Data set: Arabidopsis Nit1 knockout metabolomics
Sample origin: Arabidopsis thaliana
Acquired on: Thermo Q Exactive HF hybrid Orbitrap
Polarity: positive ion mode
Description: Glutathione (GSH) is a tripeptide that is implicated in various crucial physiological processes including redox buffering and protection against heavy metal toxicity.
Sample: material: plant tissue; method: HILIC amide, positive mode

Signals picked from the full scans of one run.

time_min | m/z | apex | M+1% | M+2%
9.88 | 83.0375 | 3.1e6 | - | -
9.88 | 311.9718 | 1.5e6 | 30 | -
9.88 | 496.9088 | 7.8e5 | - | -
9.88 | 226.9878 | 6.1e5 | - | -
9.88 | 468.9140 | 6.1e5 | - | -
9.88 | 111.0061 | 5.1e5 | - | -
9.88 | 147.0307 | 4.5e5 | - | -
9.88 | 333.9653 | 4.2e5 | - | -
9.88 | 282.0061 | 4.2e5 | - | -
9.88 | 612.8879 | 4.2e5 | - | -
9.89 | 314.9536 | 1.5e6 | - | -
9.89 | 86.9927 | 1.3e6 | 11 | -
9.89 | 332.9642 | 1.1e6 | - | -
9.89 | 296.9429 | 1.0e6 | - | -
9.89 | 245.9949 | 7.2e5 | - | -
9.89 | 411.9246 | 6.7e5 | - | -
9.89 | 297.9445 | 4.2e5 | - | -
9.89 | 218.9838 | 1.7e6 | 25 | 28
9.89 | 323.0913 | 1.2e6 | 29 | -
9.89 | 244.0035 | 7.4e5 | - | -
9.89 | 111.0059 | 6.5e5 | - | -
9.89 | 341.1018 | 6.3e5 | - | -
9.89 | 214.1013 | 5.8e5 | - | -
9.89 | 334.9618 | 5.7e5 | - | -
9.89 | 316.9510 | 5.4e5 | 30 | -
9.90 | 200.9732 | 2.1e6 | 22 | 27
9.90 | 214.0776 | 7.6e5 | - | -
9.90 | 216.0953 | 5.9e5 | - | -
9.90 | 77.0389 | 5.7e5 | - | -
9.92 | 168.0256 | 8.8e5 | - | -
9.93 | 83.0380 | 1.3e6 | - | -
9.93 | 124.0415 | 6.9e5 | - | -
9.96 | 214.1014 | 8.6e5 | - | -
9.96 | 68.9824 | 7.3e5 | - | -
9.97 | 77.0389 | 5.8e5 | - | -
9.98 | 153.0394 | 9.7e5 | - | -
9.99 | 214.1401 | 2.4e6 | - | -
9.99 | 75.0918 | 7.4e5 | - | -
9.99 | 144.6953 | 5.6e5 | - | -
9.99 | 148.3428 | 5.2e5 | - | -
9.99 | 144.0352 | 4.9e5 | - | -
9.99 | 147.6563 | 4.7e5 | - | -
9.99 | 130.0500 | 2.9e6 | - | -
9.99 | 84.0808 | 2.4e6 | - | -
9.99 | 130.1358 | 5.0e5 | - | -
9.99 | 328.1204 | 4.5e5 | - | -
10.01 | 304.1505 | 4.1e6 | 15 | -
10.01 | 144.0391 | 6.6e5 | - | -
10.01 | 326.1198 | 6.3e5 | - | -
10.01 | 148.3386 | 5.9e5 | - | -
10.01 | 144.6973 | 4.5e5 | - | -
10.01 | 118.0863 | 2.5e6 | - | -
10.03 | 77.0389 | 6.9e5 | - | -
10.04 | 202.9973 | 8.1e5 | - | -
10.04 | 79.0213 | 6.3e5 | - | -
10.05 | 74.0965 | 2.7e6 | - | -
10.07 | 118.0863 | 3.2e6 | - | -
10.07 | 118.0652 | 1.8e6 | - | -
10.08 | 214.0803 | 8.2e5 | - | -
10.08 | 101.0792 | 5.3e5 | - | -
10.09 | 259.1477 | 7.2e5 | - | -
10.10 | 132.0479 | 5.0e5 | - | -
10.12 | 214.0776 | 8.7e5 | - | -
10.13 | 307.0835 | 1.2e6 | 20 | -
10.13 | 613.1596 | 8.9e5 | 29 | -
10.13 | 118.0652 | 1.8e6 | - | -
10.15 | 130.0500 | 2.6e6 | - | -
10.15 | 214.1010 | 7.3e5 | - | -
10.16 | 72.0809 | 3.9e6 | 8 | -
10.16 | 239.9668 | 1.5e6 | - | -
10.16 | 198.9401 | 4.6e5 | - | -
10.16 | 216.9508 | 4.3e5 | - | -
10.16 | 75.0918 | 4.2e5 | - | -
10.16 | 88.0232 | 4.0e6 | - | -
10.16 | 160.1809 | 1.8e6 | - | -
10.16 | 84.0809 | 1.2e6 | - | -
10.16 | 257.9774 | 8.5e5 | - | -
10.16 | 278.2078 | 6.5e5 | - | -
10.16 | 230.1179 | 6.0e5 | - | -
10.16 | 260.2084 | 4.2e5 | - | -
10.16 | 369.9249 | 4.1e5 | - | -
10.17 | 61.0075 | 7.6e5 | - | -
10.17 | 495.3473 | 6.7e5 | - | -
10.17 | 394.9076 | 3.5e6 | - | -
10.17 | 218.9107 | 3.0e6 | - | -
10.17 | 604.7917 | 2.0e6 | - | -
10.17 | 277.9479 | 1.7e6 | - | -
10.17 | 309.4152 | 1.5e6 | - | -
10.17 | 450.8812 | 1.1e6 | - | -
10.17 | 100.0329 | 1.1e6 | - | -
10.17 | 140.9179 | 1.1e6 | - | -
10.17 | 298.0422 | 9.1e5 | - | -
10.17 | 365.3888 | 8.5e5 | - | -
10.17 | 622.8022 | 8.3e5 | - | -
10.17 | 158.9279 | 7.3e5 | - | -
10.17 | 133.9762 | 7.3e5 | - | -
10.17 | 332.9068 | 7.3e5 | - | -
10.17 | 405.0097 | 7.2e5 | - | -
10.17 | 605.0092 | 7.1e5 | - | -
10.17 | 176.5539 | 7.1e5 | - | -
10.17 | 513.3570 | 6.8e5 | - | -
10.17 | 734.7491 | 6.5e5 | - | -
10.17 | 92.9497 | 6.1e5 | - | -
10.17 | 79.5196 | 5.8e5 | - | -
10.17 | 92.5223 | 5.7e5 | - | -
10.17 | 395.4095 | 5.2e5 | - | -
10.17 | 300.4101 | 5.1e5 | - | -
10.17 | 496.8369 | 4.3e5 | - | -
10.17 | 516.8633 | 4.2e5 | - | -
10.18 | 492.8443 | 3.9e6 | 10 | -
10.18 | 383.3996 | 3.6e6 | 6 | 16
10.18 | 439.3734 | 2.3e6 | - | -
10.18 | 374.3942 | 2.1e6 | - | -
10.18 | 236.9212 | 1.9e6 | - | -
10.18 | 448.3786 | 1.8e6 | - | -
10.18 | 339.0690 | 1.4e6 | 13 | -
10.18 | 320.9231 | 1.4e6 | - | -
10.18 | 504.3523 | 1.3e6 | - | -
10.18 | 389.8952 | 1.3e6 | - | -
10.18 | 91.0276 | 1.3e6 | - | -
10.18 | 348.8686 | 1.2e6 | - | -
10.18 | 459.8864 | 1.2e6 | - | -
10.18 | 327.4262 | 1.1e6 | - | -
10.18 | 366.8792 | 1.1e6 | - | -
10.18 | 126.9835 | 8.5e5 | - | -
10.18 | 129.9813 | 8.5e5 | - | -
10.18 | 478.8266 | 8.5e5 | - | -
10.18 | 427.8652 | 6.9e5 | - | -
10.18 | 436.8707 | 6.0e5 | - | -
10.18 | 407.9059 | 5.1e5 | - | -
10.18 | 162.1601 | 4.9e5 | - | -
10.18 | 88.5249 | 4.8e5 | - | -
10.18 | 396.9043 | 4.5e5 | - | -
10.18 | 569.3312 | 4.3e5 | - | -
10.18 | 97.0285 | 4.2e5 | - | -
10.19 | 380.8970 | 3.3e6 | - | -
10.19 | 177.9483 | 2.4e6 | - | -
10.19 | 195.9590 | 1.9e6 | - | -
10.19 | 325.9169 | 1.8e6 | - | -
10.19 | 236.9854 | 1.5e6 | - | -
10.19 | 307.9062 | 1.4e6 | - | -
10.19 | 348.9329 | 1.4e6 | - | -
10.19 | 264.9497 | 1.3e6 | - | -
10.19 | 341.9123 | 1.1e6 | - | -
10.19 | 316.0527 | 9.2e5 | - | -
10.19 | 276.9331 | 9.2e5 | - | -
10.19 | 409.8694 | 8.7e5 | - | -
10.19 | 383.9013 | 8.1e5 | 29 | -
10.19 | 430.3680 | 8.0e5 | - | -
10.19 | 330.4304 | 7.7e5 | 23 | -
10.19 | 391.8587 | 7.6e5 | - | -
10.19 | 63.9847 | 7.6e5 | - | -
10.19 | 214.1017 | 7.1e5 | - | -
10.19 | 260.0016 | 6.3e5 | - | -
10.19 | 397.8858 | 5.7e5 | - | -
10.19 | 101.5277 | 5.6e5 | - | -
10.19 | 318.9223 | 5.1e5 | - | -
10.19 | 63.9857 | 4.9e5 | - | -
10.19 | 350.8324 | 4.2e5 | - | -
10.19 | 162.0075 | 1.6e6 | - | -
10.19 | 108.5364 | 5.8e5 | - | -
10.19 | 185.5591 | 5.7e5 | - | -
10.19 | 392.4050 | 5.4e5 | - | -
10.19 | 320.4170 | 4.2e5 | - | -
10.20 | 97.9915 | 3.8e6 | - | -
10.20 | 426.9289 | 3.5e6 | - | -
10.20 | 171.0055 | 3.4e6 | - | -
10.20 | 259.9373 | 3.4e6 | 5 | -
10.20 | 341.4368 | 3.1e6 | - | -
10.20 | 81.5206 | 2.4e6 | - | -
10.20 | 406.4156 | 1.4e6 | - | -
10.20 | 168.0102 | 1.4e6 | - | -
10.20 | 300.9639 | 1.2e6 | - | -
10.20 | 122.5472 | 7.9e5 | - | -
10.20 | 139.0180 | 7.7e5 | - | -
10.20 | 580.8393 | 7.3e5 | - | -
10.20 | 111.5409 | 6.5e5 | - | -
10.20 | 560.3263 | 6.2e5 | - | -
10.20 | 80.9888 | 5.0e5 | - | -
10.20 | 471.3945 | 4.5e5 | - | -
10.20 | 341.9383 | 4.5e5 | - | -
10.21 | 338.9341 | 1.2e6 | - | -
10.21 | 645.8179 | 6.5e5 | - | -
10.21 | 331.9250 | 6.0e5 | - | -
10.21 | 280.9934 | 5.7e5 | - | -
10.21 | 171.9918 | 5.2e5 | - | -
10.21 | 276.4577 | 4.4e5 | - | -
10.22 | 690.2843 | 4.5e5 | - | -
10.23 | 147.9896 | 8.5e5 | - | -
10.23 | 125.9811 | 1.3e6 | - | -
10.23 | 142.9766 | 8.4e5 | - | -
10.24 | 88.0232 | 3.7e6 | - | -
10.24 | 146.1588 | 1.1e6 | - | -
10.24 | 126.0122 | 4.7e5 | - | -
10.25 | 184.0032 | 8.7e5 | - | -
10.25 | 102.5356 | 7.5e5 | - | -
10.25 | 131.1292 | 4.4e5 | - | -
10.25 | 79.0212 | 6.1e5 | - | -
10.26 | 77.0389 | 6.3e5 | - | -
10.29 | 79.0212 | 5.6e5 | - | -
10.29 | 74.0965 | 2.9e6 | - | -
10.31 | 214.0803 | 8.8e5 | - | -
10.31 | 214.1017 | 8.0e5 | - | -
10.31 | 77.0389 | 6.6e5 | - | -
10.31 | 129.9814 | 4.3e5 | - | -
10.33 | 144.9824 | 4.8e5 | - | -
10.33 | 214.1003 | 7.0e5 | - | -
10.36 | 72.0809 | 1.7e6 | - | -
10.36 | 84.0445 | 1.3e6 | 5 | -
10.36 | 125.9815 | 4.3e5 | - | -
10.37 | 74.0965 | 2.6e6 | 7 | -
10.37 | 106.0500 | 4.4e5 | - | -
10.40 | 118.0864 | 2.5e6 | - | -
10.43 | 112.1122 | 2.3e6 | - | -
10.46 | 118.0652 | 1.9e6 | - | -
10.46 | 125.0711 | 4.4e5 | - | -
10.50 | 118.0864 | 2.9e6 | - | -
10.50 | 74.0965 | 2.4e6 | - | -
10.51 | 118.0652 | 1.9e6 | - | -
10.52 | 130.0500 | 2.4e6 | - | -
10.52 | 146.1585 | 5.6e5 | - | -
10.53 | 118.0864 | 2.9e6 | - | -
10.53 | 84.0445 | 1.4e6 | - | -
10.54 | 79.0213 | 7.4e5 | - | -
10.56 | 143.9970 | 3.7e6 | - | -
10.56 | 130.0500 | 2.8e6 | - | -
10.56 | 112.1122 | 2.1e6 | - | -
10.56 | 184.0735 | 7.4e5 | - | -
10.56 | 128.0194 | 5.2e5 | - | -
10.57 | 74.0601 | 6.6e5 | - | -
10.57 | 74.0965 | 2.5e6 | - | -
10.58 | 118.0864 | 3.1e6 | - | -
10.58 | 102.0551 | 1.1e6 | 4 | -
10.60 | 101.0792 | 5.0e5 | - | -
10.61 | 214.1016 | 7.2e5 | - | -
10.62 | 84.0445 | 1.5e6 | - | -
10.65 | 143.9970 | 2.4e6 | - | -
10.65 | 118.0652 | 1.8e6 | - | -
10.65 | 112.1122 | 1.5e6 | - | -
10.65 | 106.0500 | 4.8e5 | - | -
10.71 | 129.1387 | 3.4e6 | - | -
10.71 | 118.0864 | 3.2e6 | - | -
10.76 | 84.9598 | 3.9e6 | - | -
10.77 | 214.0993 | 8.9e5 | - | -
10.78 | 214.1018 | 9.5e5 | - | -
10.79 | 118.0863 | 3.2e6 | - | -
10.79 | 102.0551 | 9.5e5 | - | -
10.79 | 129.1387 | 3.1e6 | - | -
10.79 | 118.0652 | 1.8e6 | - | -
10.82 | 74.0965 | 2.5e6 | - | -
10.83 | 130.0500 | 3.0e6 | - | -
10.84 | 61.0399 | 1.3e6 | - | -
10.86 | 118.0863 | 3.2e6 | - | -
10.88 | 61.0399 | 1.3e6 | - | -
10.88 | 116.0707 | 5.3e5 | - | -
10.89 | 123.0554 | 6.1e5 | - | -
10.89 | 98.0602 | 4.3e5 | - | -
10.90 | 84.9598 | 2.7e6 | - | -
10.90 | 118.0864 | 3.3e6 | - | -
10.91 | 84.9599 | 2.5e6 | - | -
10.94 | 84.9598 | 2.5e6 | - | -
10.94 | 77.0390 | 7.6e5 | - | -
10.96 | 84.0445 | 1.6e6 | - | -
10.96 | 106.0500 | 4.4e5 | - | -
10.97 | 130.0500 | 3.1e6 | - | -
10.97 | 129.1387 | 1.7e6 | - | -
10.99 | 118.0863 | 3.2e6 | - | -
10.99 | 84.9598 | 2.3e6 | - | -
10.99 | 102.0551 | 1.1e6 | - | -
11.00 | 61.0399 | 1.3e6 | - | -
11.00 | 214.1015 | 9.2e5 | - | -
11.01 | 129.1387 | 1.3e6 | - | -
11.03 | 125.9864 | 4.0e6 | - | -
11.04 | 84.0445 | 1.4e6 | 7 | -
11.06 | 79.0213 | 7.0e5 | - | -
11.07 | 84.0445 | 1.5e6 | - | -
11.07 | 129.1387 | 1.4e6 | - | -
11.07 | 102.0551 | 9.9e5 | 6 | -
11.11 | 130.0500 | 3.3e6 | - | -
11.11 | 102.0551 | 1.0e6 | - | -
11.12 | 61.0399 | 1.5e6 | - | -
11.13 | 84.9599 | 1.5e6 | - | -
11.14 | 106.0500 | 4.7e5 | - | -
11.15 | 74.0965 | 2.2e6 | - | -
11.15 | 118.0652 | 1.8e6 | - | -
11.15 | 84.0445 | 1.7e6 | - | -
11.15 | 74.0601 | 6.8e5 | - | -
11.17 | 61.0399 | 1.6e6 | - | -
11.19 | 77.0389 | 7.1e5 | - | -
11.21 | 132.0479 | 5.8e5 | - | -
11.21 | 116.0707 | 5.2e5 | - | -
11.22 | 84.9598 | 1.5e6 | - | -
11.24 | 118.0653 | 1.6e6 | - | -
11.25 | 118.0864 | 3.7e6 | - | -
11.25 | 84.0445 | 1.7e6 | - | -
11.25 | 123.0554 | 5.6e5 | 5 | -
11.27 | 141.9588 | 5.3e5 | - | -
11.28 | 84.9598 | 1.4e6 | - | -
11.31 | 61.0399 | 1.6e6 | - | -
11.31 | 102.0551 | 1.0e6 | - | -
11.31 | 214.1055 | 4.6e5 | - | -
11.32 | 118.0864 | 3.2e6 | - | -
11.33 | 95.0493 | 4.8e5 | - | -
11.35 | 118.0863 | 3.3e6 | - | -
11.37 | 84.9598 | 1.2e6 | - | -
11.37 | 233.1123 | 7.2e5 | - | -
11.37 | 101.0792 | 4.8e5 | - | -
11.38 | 141.0005 | 2.5e6 | - | -
11.38 | 61.0399 | 1.5e6 | - | -
11.38 | 214.1020 | 1.0e6 | - | -
11.38 | 216.0946 | 7.7e5 | - | -
11.38 | 77.0389 | 7.6e5 | - | -
11.39 | 84.0445 | 1.7e6 | - | -
11.39 | 72.0809 | 7.7e5 | - | -
11.42 | 118.0864 | 3.8e6 | - | -
11.43 | 79.0213 | 8.4e5 | - | -
11.44 | 129.1387 | 7.6e5 | - | -
11.44 | 125.0711 | 5.5e5 | - | -
11.45 | 125.9864 | 2.3e6 | - | -
11.45 | 118.0653 | 1.6e6 | - | -
11.45 | 102.0551 | 1.1e6 | - | -
11.46 | 74.0965 | 2.2e6 | - | -
11.48 | 61.0399 | 1.7e6 | - | -
11.48 | 182.9853 | 5.9e5 | - | -
11.48 | 90.0551 | 4.8e5 | - | -
11.51 | 84.9598 | 1.0e6 | - | -
11.52 | 118.0652 | 1.7e6 | - | -
11.53 | 130.0500 | 3.7e6 | - | -
11.54 | 118.0864 | 3.4e6 | - | -
11.54 | 74.0965 | 1.8e6 | - | -
11.54 | 61.0399 | 1.7e6 | - | -
11.54 | 72.0809 | 7.0e5 | - | -
11.54 | 84.9598 | 9.3e5 | - | -
11.57 | 84.0445 | 1.5e6 | - | -
11.58 | 84.9598 | 9.5e5 | - | -
11.60 | 118.0863 | 3.6e6 | - | -
11.60 | 118.0652 | 1.7e6 | - | -
11.60 | 84.0445 | 1.5e6 | - | -
11.60 | 102.0551 | 1.2e6 | - | -
11.62 | 72.0809 | 6.9e5 | - | -
11.62 | 159.0305 | 4.2e5 | - | -
11.63 | 141.9588 | 6.1e5 | - | -
11.63 | 181.0860 | 4.9e5 | - | -
11.64 | 259.1478 | 1.4e6 | - | -
11.64 | 214.0776 | 1.0e6 | - | -
11.66 | 232.1198 | 1.7e6 | 7 | -
11.66 | 84.9598 | 9.5e5 | - | -
11.70 | 74.0965 | 2.2e6 | - | -
11.70 | 61.0399 | 2.0e6 | - | -
11.70 | 102.0551 | 1.2e6 | - | -
11.70 | 79.0213 | 7.8e5 | - | -
11.70 | 102.1279 | 4.7e5 | - | -
11.73 | 191.1215 | 6.5e5 | 6 | -
11.74 | 118.0864 | 3.6e6 | - | -
11.74 | 203.2233 | 2.8e6 | - | -
11.74 | 61.0399 | 1.8e6 | - | -
11.74 | 118.0653 | 1.7e6 | - | -
11.74 | 125.9864 | 1.6e6 | - | -
11.74 | 84.0445 | 1.6e6 | - | -
11.74 | 202.1262 | 1.2e6 | - | -
11.74 | 160.0792 | 9.3e5 | - | -
11.74 | 79.0213 | 7.1e5 | - | -
11.74 | 132.0479 | 6.8e5 | 4 | -
11.74 | 148.0594 | 6.7e5 | 6 | -
11.74 | 128.0707 | 6.1e5 | 7 | 9
11.78 | 77.0389 | 8.1e5 | - | -
11.79 | 214.0740 | 4.9e5 | - | -
11.80 | 118.0864 | 3.2e6 | - | -
11.80 | 163.1330 | 2.6e6 | - | -
11.80 | 79.0213 | 7.1e5 | - | -
11.80 | 72.0809 | 6.9e5 | - | -
11.80 | 101.0792 | 5.2e5 | - | -
11.80 | 90.0551 | 4.6e5 | - | -
11.81 | 214.0803 | 9.4e5 | - | -
11.82 | 130.0500 | 2.8e6 | - | -
11.84 | 118.0863 | 3.4e6 | - | -
11.84 | 74.0965 | 2.4e6 | - | -
11.84 | 61.0399 | 1.8e6 | - | -
11.87 | 194.1178 | 4.2e5 | - | -
11.92 | 61.0399 | 1.8e6 | - | -
11.92 | 77.0389 | 7.8e5 | - | -
11.92 | 217.0888 | 7.6e5 | - | -
11.93 | 118.0864 | 3.3e6 | - | -
11.93 | 118.0652 | 1.8e6 | - | -
11.96 | 61.0399 | 1.7e6 | - | -
11.97 | 84.0445 | 1.4e6 | - | -
11.97 | 60.0447 | 4.4e5 | - | -
12.01 | 130.0500 | 3.5e6 | - | -
12.03 | 61.0399 | 1.8e6 | - | -
12.03 | 214.1007 | 1.1e6 | - | -
12.06 | 61.0399 | 1.9e6 | - | -
12.07 | 118.0864 | 3.4e6 | - | -
12.07 | 116.0707 | 5.3e5 | - | -
12.09 | 102.0551 | 9.1e5 | - | -
12.13 | 118.0652 | 2.0e6 | - | -
12.13 | 125.9864 | 8.0e5 | - | -
12.14 | 118.0864 | 3.2e6 | - | -
12.14 | 74.0602 | 4.6e5 | - | -
12.15 | 74.0965 | 2.3e6 | - | -
12.15 | 61.0399 | 1.7e6 | - | -
